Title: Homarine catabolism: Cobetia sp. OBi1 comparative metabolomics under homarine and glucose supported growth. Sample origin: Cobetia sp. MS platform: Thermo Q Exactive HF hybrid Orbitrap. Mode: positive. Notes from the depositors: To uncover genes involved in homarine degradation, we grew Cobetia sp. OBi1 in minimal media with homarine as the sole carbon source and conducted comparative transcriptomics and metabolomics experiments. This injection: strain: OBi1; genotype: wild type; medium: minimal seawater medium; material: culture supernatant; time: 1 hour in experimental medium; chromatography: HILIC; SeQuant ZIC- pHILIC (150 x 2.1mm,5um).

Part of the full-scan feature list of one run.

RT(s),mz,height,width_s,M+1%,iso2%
117,270.113,7.6e4,13,-,-
117,358.202,7.3e4,11,-,-
117,190.144,6.2e4,13,-,-
117,127.051,5.1e4,8,-,-
118,273.058,2.1e5,8,-,-
118,154.123,2.0e5,24,-,-
118,209.139,1.9e5,7,-,-
118,125.060,1.8e5,7,-,-
118,229.155,1.3e5,9,-,-
118,188.107,1.1e5,18,-,-
118,420.023,1.0e5,10,-,-
118,328.233,1.0e5,7,-,-
118,199.144,8.7e4,9,-,-
118,234.170,6.5e4,10,-,-
118,266.081,5.9e4,4,-,-
118,185.137,5.5e4,13,-,-
118,252.160,4.2e4,13,-,-
118,95.019,3.8e4,6,-,-
119,244.191,6.4e4,7,-,-
119,182.166,5.6e4,9,-,-
119,69.046,5.4e4,12,-,-
120,125.096,1.1e5,28,-,-
120,206.045,9.6e4,9,-,-
120,446.260,8.0e4,7,-,-
120,121.086,7.2e4,4,-,-
120,213.037,7.1e4,7,-,-
120,397.166,5.3e4,9,-,-
121,186.149,2.1e5,22,-,-
121,151.092,1.7e5,8,-,-
121,192.160,1.7e5,7,-,-
121,154.050,1.6e5,16,-,-
121,130.065,1.4e5,12,-,-
121,192.079,1.3e5,9,-,-
121,385.984,1.1e5,8,-,-
121,143.107,1.1e5,10,-,-
121,464.079,9.9e4,9,-,-
121,130.123,7.9e4,6,-,-
121,85.065,6.8e4,12,-,-
121,249.103,6.1e4,16,-,-
121,234.051,5.9e4,6,-,-
121,189.132,5.8e4,8,-,-
121,114.111,5.2e4,7,-,-
121,288.181,5.1e4,6,-,-
121,194.076,4.3e4,8,-,-
121,226.165,4.1e4,6,-,-
121,247.166,3.9e4,7,-,-
122,170.154,1.3e5,20,-,-
122,125.108,1.3e5,15,-,-
122,88.113,5.2e4,9,-,-
122,329.280,4.3e4,6,-,-
122,340.268,4.2e4,8,-,-
123,261.218,1.9e5,6,-,-
123,220.155,9.9e4,13,-,-
123,240.123,7.3e4,18,-,-
123,177.103,5.5e4,16,-,-
123,168.066,5.4e4,7,-,-
123,113.079,4.6e4,9,-,-
124,111.044,1.4e5,7,-,-
124,402.234,1.3e5,8,-,-
124,343.296,1.1e5,31,-,-
124,174.092,9.6e4,12,-,-
124,152.144,6.7e4,8,-,-
124,110.097,5.9e4,6,-,-
124,157.076,4.4e4,6,-,-
124,255.076,4.3e4,7,-,-
125,141.102,8.5e4,8,-,-
125,153.102,7.1e4,25,-,-
125,231.048,5.9e4,12,-,-
125,185.129,5.5e4,28,-,-
125,136.112,4.8e4,6,-,-
125,231.077,4.0e4,7,-,-
125,191.053,1.0e5,7,-,-
125,146.981,6.9e4,19,-,-
125,113.060,6.5e4,7,-,-
125,157.084,6.2e4,9,-,-
125,164.084,5.5e4,5,-,-
125,127.021,4.7e4,4,-,-
125,97.040,4.0e4,7,-,-
125,194.998,3.6e4,6,-,-
125,276.145,3.4e4,6,-,-
126,189.074,1.2e5,12,-,-
126,152.065,9.0e4,6,-,-
126,192.102,8.5e4,36,-,-
126,160.133,7.9e4,22,-,-
126,392.288,6.2e4,14,-,-
126,473.266,4.3e4,5,-,-
126,123.041,4.3e4,6,-,-
127,97.065,1.8e5,8,-,-
127,85.077,1.4e5,96,-,-
127,114.408,1.1e5,5,-,-
127,113.776,1.1e5,5,-,-
127,252.025,7.3e4,7,-,-
127,67.042,5.3e4,7,-,-
127,72.045,5.0e4,8,-,-
127,368.098,4.5e4,5,-,-
127,297.083,4.1e4,4,-,-
128,177.112,1.8e5,6,-,-
128,182.139,1.5e5,6,-,-
128,451.426,1.4e5,6,-,-
128,159.149,1.4e5,9,-,-
128,239.016,1.3e5,7,-,-
128,86.097,9.5e4,13,-,-
128,227.437,7.8e4,12,-,-
128,352.190,5.5e4,4,-,-
128,336.326,4.9e4,8,-,-
129,232.155,1.9e5,10,-,-
129,127.074,5.3e4,20,-,-
129,112.096,5.2e4,13,-,-
130,134.060,1.9e5,9,-,-
130,143.118,1.8e5,7,-,-
130,196.076,1.4e5,10,-,-
130,169.086,1.4e5,7,-,-
130,204.123,1.2e5,10,-,-
130,194.045,1.1e5,6,-,-
130,252.181,9.4e4,4,-,-
130,187.097,8.9e4,7,-,-
130,227.046,8.0e4,14,-,-
130,181.076,6.9e4,8,-,-
130,143.155,6.4e4,17,-,-
130,224.150,5.9e4,4,-,-
130,249.066,5.7e4,20,-,-
130,244.264,4.8e4,6,-,-
130,141.139,4.7e4,14,-,-
130,285.168,4.6e4,12,-,-
131,183.150,1.6e5,11,-,-
131,145.076,8.8e4,9,-,-
131,207.123,6.2e4,8,-,-
131,499.187,5.5e4,10,-,-
131,190.087,4.8e4,19,-,-
131,120.081,4.3e4,13,-,-
132,207.040,1.5e5,6,-,-
132,198.088,8.9e4,5,-,-
132,169.123,8.5e4,10,-,-
132,151.076,7.6e4,8,-,-
132,90.092,7.0e4,98,-,-
133,202.087,1.1e5,24,-,-
133,254.118,1.1e5,7,-,-
133,107.061,9.3e4,19,-,-
133,181.026,8.7e4,4,-,-
133,349.122,7.3e4,4,-,-
133,151.087,6.7e4,43,-,-
133,169.076,6.3e4,7,-,-
133,134.072,6.0e4,12,-,-
133,208.134,5.8e4,14,-,-
133,260.150,5.1e4,15,-,-
134,118.087,2.1e5,32,-,-
134,225.969,1.9e5,4,-,-
134,155.107,1.8e5,6,-,-
134,285.229,1.7e5,6,-,-
134,252.144,1.3e5,4,-,-
134,148.040,1.3e5,3,-,-
134,99.045,1.3e5,4,-,-
134,120.056,1.1e5,6,-,-
134,116.017,9.6e4,5,-,-
134,135.056,9.3e4,6,-,-
134,235.118,8.6e4,4,-,-
134,133.076,8.1e4,6,-,-
134,129.103,8.0e4,12,-,-
134,93.070,6.9e4,32,-,-
134,134.090,6.8e4,7,-,-
134,136.100,5.7e4,11,-,-
134,230.056,5.1e4,6,-,-
135,240.066,2.1e5,5,-,-
135,178.087,2.0e5,8,-,-
135,237.066,2.0e5,8,-,-
135,137.071,2.0e5,9,-,-
135,171.102,2.0e5,4,-,-
135,267.077,2.0e5,4,-,-
135,360.249,1.9e5,5,-,-
135,214.144,1.9e5,8,-,-
135,170.060,1.8e5,5,-,-
135,223.971,1.8e5,6,-,-
135,178.050,1.8e5,4,-,-
135,266.081,1.7e5,7,-,-
135,103.087,1.6e5,11,-,-
135,184.097,1.6e5,12,-,-
135,173.081,1.6e5,5,-,-
135,224.092,1.6e5,4,-,-
135,230.045,1.5e5,5,-,-
135,204.066,1.5e5,5,-,-
135,240.123,1.5e5,4,-,-
135,216.123,1.4e5,5,-,-
135,180.066,1.4e5,5,-,-
135,176.071,1.4e5,6,-,-
135,210.113,1.4e5,6,-,-
135,128.071,1.4e5,15,-,-
135,228.160,1.4e5,4,-,-
135,385.984,1.4e5,4,-,-
135,265.061,1.3e5,5,-,-
135,245.150,1.3e5,5,-,-
135,218.175,1.3e5,6,-,-
135,139.087,1.3e5,13,-,-
135,276.181,1.3e5,5,-,-
135,217.155,1.3e5,5,-,-
135,246.170,1.3e5,6,-,-
135,106.066,1.2e5,6,-,-
135,227.139,1.2e5,5,-,-
135,242.139,1.2e5,8,-,-
135,215.139,1.2e5,13,-,-
135,221.071,1.2e5,17,-,-
135,155.070,1.2e5,4,-,-
135,135.081,1.1e5,4,-,-
135,212.128,1.1e5,35,-,-
135,231.171,1.1e5,5,-,-
135,203.045,1.1e5,5,-,-
135,169.102,9.9e4,4,-,-
135,122.060,9.8e4,15,-,-
135,127.073,9.7e4,33,-,-
135,206.139,9.4e4,8,-,-
135,255.077,9.4e4,5,-,-
135,155.082,9.1e4,5,-,-
135,225.124,8.9e4,7,-,-
135,140.071,8.9e4,56,-,-
135,242.175,8.8e4,20,-,-
135,205.061,8.6e4,9,-,-
135,81.071,8.5e4,9,-,-
135,149.071,8.5e4,10,-,-
135,169.134,8.4e4,11,-,-
135,313.178,8.4e4,6,-,-
135,229.119,8.3e4,5,-,-
135,192.066,8.2e4,4,-,-
135,193.098,8.0e4,9,-,-
135,177.066,8.0e4,9,-,-
135,200.092,7.9e4,13,-,-
135,238.061,7.9e4,8,-,-
135,257.056,7.8e4,7,-,-
135,299.163,7.7e4,6,-,-
135,230.081,7.0e4,5,-,-
135,211.108,6.9e4,18,-,-
135,304.176,6.9e4,19,-,-
135,215.082,6.8e4,10,-,-
135,232.097,6.5e4,4,-,-
135,183.102,6.2e4,10,-,-
135,165.091,5.6e4,8,-,-
135,185.071,4.8e4,5,-,-
135,125.096,1.9e5,5,-,-
135,145.097,1.8e5,12,-,-
135,198.067,1.4e5,5,-,-
135,240.077,1.4e5,5,-,-
135,192.123,1.2e5,4,-,-
135,162.055,1.1e5,6,-,-
135,183.113,1.1e5,12,-,-
135,170.081,1.1e5,7,-,-
135,179.082,1.0e5,4,-,-
135,82.066,9.9e4,22,-,-
135,228.123,9.8e4,7,-,-
135,247.167,9.8e4,9,-,-
135,224.082,9.1e4,6,-,-
135,181.097,8.0e4,15,-,-
135,226.108,7.9e4,5,-,-
135,167.082,7.2e4,4,-,-
135,203.082,7.0e4,6,-,-
135,227.103,7.0e4,5,-,-
135,167.118,6.5e4,8,-,-
135,229.061,6.1e4,14,-,-
135,180.021,5.7e4,9,-,-
136,98.072,2.0e5,6,-,-
136,173.129,8.2e4,8,-,-
136,158.081,7.7e4,30,-,-
136,163.098,7.3e4,5,-,-
136,209.129,6.4e4,5,-,-
137,208.155,2.0e5,22,-,-
137,89.108,1.7e5,90,-,-
137,156.045,1.3e5,6,-,-
137,450.194,9.7e4,43,-,-
137,315.301,8.4e4,35,-,-
137,123.041,8.3e4,25,-,-
137,263.084,5.9e4,12,-,-
138,329.280,6.5e4,22,-,-
139,164.067,6.0e4,36,-,-
139,227.432,3.7e4,16,-,-
139,133.064,3.2e4,33,-,-
140,99.092,5.9e4,78,-,-
140,97.992,4.0e4,23,-,-
141,244.264,3.7e4,25,-,-
141,115.076,3.2e4,5,-,-
142,62.061,1.4e5,48,-,-
142,230.248,1.2e5,48,-,-
142,126.066,8.9e4,37,-,-
142,258.280,4.3e4,6,-,-
142,515.161,3.7e4,22,-,-
142,195.088,2.6e4,8,-,-
143,234.077,1.8e5,170,-,-
143,499.188,1.6e5,27,23,-
143,111.067,1.5e5,63,-,-
143,472.177,5.0e4,39,-,-
143,135.077,3.6e4,40,-,-
143,409.212,3.2e4,8,-,-
143,737.286,2.7e4,8,-,-
144,225.208,1.3e5,50,-,-
144,250.051,7.4e4,32,-,-
144,437.044,3.2e4,6,-,-
145,172.116,8.5e4,36,-,-
145,105.074,7.6e4,24,-,-
145,169.098,3.3e4,10,-,-
145,262.092,8.7e4,50,-,-
145,91.051,8.4e4,65,-,-
145,209.102,5.8e4,13,-,-
145,357.968,4.1e4,21,-,-
145,94.046,4.0e4,117,-,-
145,126.078,3.8e4,19,-,-
145,217.089,3.7e4,15,-,-
145,680.481,3.2e4,11,-,-
145,179.082,2.6e4,5,-,-
145,108.058,2.6e4,7,-,-
145,117.066,2.4e4,6,-,-
145,147.984,2.4e4,8,-,-
146,258.170,6.1e4,45,-,-
146,413.988,5.4e4,16,-,-
146,226.129,3.5e4,16,-,-
146,73.085,2.9e4,6,-,-
146,204.187,2.9e4,5,-,-
146,120.064,2.0e4,5,-,-
147,370.963,4.0e4,7,-,-
147,200.054,3.1e4,10,-,-
147,181.015,2.5e4,11,-,-
148,355.935,1.3e5,19,-,-
148,170.072,9.2e4,30,-,-
148,149.014,5.1e4,20,-,-
149,158.165,4.8e4,120,-,-
149,157.097,3.7e4,44,-,-
149,152.082,3.3e4,12,-,-
149,102.067,3.1e4,7,-,-
150,283.070,9.5e4,44,-,-
150,233.915,7.8e4,15,-,-
150,72.045,6.4e4,18,-,-
150,194.998,4.3e4,48,-,-
150,146.118,2.8e4,6,-,-
150,261.121,2.7e4,6,-,-
150,166.123,2.6e4,6,-,-
150,203.178,2.4e4,11,-,-
151,173.079,1.3e5,24,-,-
151,360.180,1.1e5,53,-,-
151,411.990,1.1e5,19,-,-
151,157.170,6.4e4,78,-,-
151,259.166,4.7e4,24,-,-
151,384.979,3.4e4,12,-,-
151,236.074,3.1e4,24,-,-
151,187.087,3.0e4,13,-,-
151,84.058,3.0e4,20,-,-
151,384.404,2.3e4,12,-,-
152,235.913,7.2e4,12,-,-
152,398.994,5.9e4,17,-,-
152,162.009,4.6e4,15,-,-
152,176.071,4.2e4,19,-,-
152,397.974,3.4e4,17,-,-
152,149.060,3.0e4,25,-,-
152,208.170,2.3e4,16,-,-
153,114.111,5.7e4,176,-,-
153,493.327,3.0e4,12,-,-
153,273.127,2.4e4,5,-,-
154,137.108,3.6e4,26,-,-
154,227.427,3.3e4,15,-,-
154,215.088,2.9e4,8,-,-
154,206.056,2.5e4,5,-,-
154,144.081,2.5e4,24,-,-
155,96.056,3.9e4,14,-,-
155,212.212,3.8e4,43,-,-
155,327.206,6.1e4,52,-,-
155,202.217,3.1e4,14,-,-
155,511.069,2.6e4,16,-,-
156,84.045,3.1e4,38,-,-
157,520.356,2.9e4,8,-,-
157,100.040,2.6e4,13,-,-
158,123.056,2.1e5,24,-,-
158,165.066,1.0e5,60,-,-
158,95.019,4.0e4,42,-,-
158,178.058,3.2e4,23,-,-
158,407.050,2.9e4,13,-,-
158,180.982,2.8e4,17,-,-
158,102.034,2.8e4,11,-,-
158,168.138,2.8e4,8,-,-
158,275.278,2.6e4,7,-,-
158,240.066,2.5e4,8,-,-
159,105.045,8.4e4,15,-,-
159,374.020,5.6e4,11,-,-
159,300.159,3.9e4,23,-,-
159,126.046,3.0e4,14,-,-
159,167.082,2.7e4,11,-,-
159,663.454,2.7e4,8,-,-
160,73.040,5.5e4,46,-,-
160,216.096,3.2e4,26,-,-
160,420.332,2.8e4,14,-,-
160,124.112,2.7e4,6,-,-
160,286.160,2.5e4,6,-,-
160,121.029,2.1e4,8,-,-
161,88.113,7.3e4,35,-,-
161,113.079,2.5e4,7,-,-
162,112.095,5.7e4,41,-,-
162,397.166,5.5e4,57,-,-
162,310.045,4.3e4,96,-,-
162,170.027,3.1e4,15,-,-
162,153.091,2.7e4,7,-,-
163,78.035,3.9e4,15,-,-
163,227.423,3.6e4,11,-,-
163,197.173,2.7e4,10,-,-
163,329.149,2.6e4,15,-,-
164,709.515,3.6e4,8,-,-
164,106.066,2.6e4,6,-,-
165,436.343,5.5e4,111,-,-
